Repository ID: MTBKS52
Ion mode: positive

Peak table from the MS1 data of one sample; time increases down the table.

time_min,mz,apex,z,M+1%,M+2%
1.57,338.172,1.7e1,-,-,-
1.60,201.951,2.4e1,-,-,-
1.60,407.981,1.9e1,-,-,-
1.61,229.152,5.3e1,-,-,-
1.61,127.038,2.4e1,-,-,-
1.62,187.104,1.7e1,-,-,-
1.62,143.032,1.7e1,-,-,-
1.63,113.962,2.3e1,-,-,-
1.64,128.947,1.9e1,-,-,-
1.65,673.161,7.9e1,1,26,-
1.65,211.958,1.8e1,-,-,-
1.66,673.171,6.4e1,1,32,-
1.67,228.962,4.4e1,-,-,-
1.68,337.587,4.9e1,-,-,-
1.68,143.026,2.0e1,-,-,-
1.73,256.125,3.1e1,-,-,-
1.73,104.103,1.8e1,-,-,-
1.73,141.957,4.3e1,-,-,-
1.75,277.028,2.3e1,-,-,-
1.76,113.958,2.2e1,-,-,-
1.77,170.075,4.5e1,-,-,-
1.77,130.961,2.2e1,-,-,-
1.77,246.142,1.9e1,-,-,-
1.79,121.062,4.8e1,-,-,-
1.79,124.045,4.8e1,-,-,-
1.80,538.118,6.4e1,-,-,-
1.80,323.577,4.0e1,-,-,-
1.80,290.564,3.2e1,-,-,-
1.80,278.565,2.4e1,-,-,-
1.81,385.073,5.7e1,-,-,-
1.81,128.954,2.6e1,-,-,-
1.81,172.058,2.1e1,-,-,-
1.81,568.131,1.9e1,-,-,-
1.82,816.264,4.1e1,-,-,-
1.82,158.961,3.4e1,-,-,-
1.84,416.013,4.7e1,-,-,-
1.84,148.054,2.5e1,-,-,-
1.87,290.974,3.9e1,-,-,-
1.88,524.182,4.5e1,-,-,-
1.89,355.072,8.4e1,-,-,-
1.89,666.058,7.3e1,-,-,-
1.89,119.046,5.5e1,-,-,-
1.89,152.055,7.2e1,-,-,-
1.89,219.130,5.8e1,-,-,-
1.89,668.057,2.3e1,-,-,-
1.90,241.149,6.3e1,1,21,-
1.90,189.951,4.2e1,-,-,-
1.91,247.123,5.1e1,-,-,-
1.91,259.035,2.5e1,-,-,-
1.92,170.039,6.3e1,-,-,-
1.92,159.026,1.8e1,-,-,-
1.93,189.118,4.4e1,-,-,-
1.98,260.156,6.1e1,-,-,-
1.99,121.060,2.7e1,-,-,-
2.00,916.289,1.9e1,-,-,-
2.03,233.144,6.3e1,-,-,-
2.03,781.296,2.7e1,-,-,-
2.03,516.219,2.0e1,-,-,-
2.04,288.196,2.7e1,-,-,-
2.05,370.161,3.8e1,-,-,-
2.05,116.070,2.9e1,-,-,-
2.07,137.049,2.5e1,-,-,-
2.09,239.097,3.6e1,-,-,-
2.10,450.108,4.6e1,-,-,-
2.10,290.160,1.8e1,-,-,-
2.11,113.963,4.5e1,-,-,-
2.12,184.057,3.7e1,-,-,-
2.14,333.180,1.8e1,-,-,-
2.15,550.101,2.0e1,-,-,-
2.16,422.106,4.4e1,-,-,-
2.16,203.139,3.7e1,-,-,-
2.16,186.953,2.1e1,-,-,-
2.17,478.099,6.4e1,-,-,-
2.18,464.073,3.9e1,-,-,-
2.19,481.094,6.9e1,-,-,-
2.19,128.947,3.7e1,-,-,-
2.19,221.088,3.0e1,-,-,-
2.19,570.117,2.0e1,-,-,-
2.20,158.957,6.6e1,-,-,-
2.21,420.099,7.7e1,-,-,-
2.21,569.143,3.2e1,-,-,-
2.23,141.956,4.4e1,-,-,-
2.25,113.960,4.4e1,-,-,-
2.27,351.098,5.9e1,-,-,-
2.27,160.071,5.3e1,-,-,-
2.27,206.100,2.8e1,-,-,-
2.27,209.041,3.6e1,-,-,-
2.28,239.097,3.0e1,-,-,-
2.28,253.118,2.6e1,-,-,-
2.29,130.962,3.0e1,-,-,-
2.30,325.085,1.7e1,-,-,-
2.31,347.188,2.9e1,-,-,-
2.32,186.957,2.4e1,-,-,-
2.33,166.078,2.8e1,-,-,-
2.33,331.190,2.5e1,-,-,-
2.33,120.080,2.4e1,-,-,-
2.34,130.966,3.9e1,-,-,-
2.36,179.046,6.2e1,-,-,-
2.36,203.051,3.9e1,-,-,-
2.36,162.018,2.7e1,-,-,-
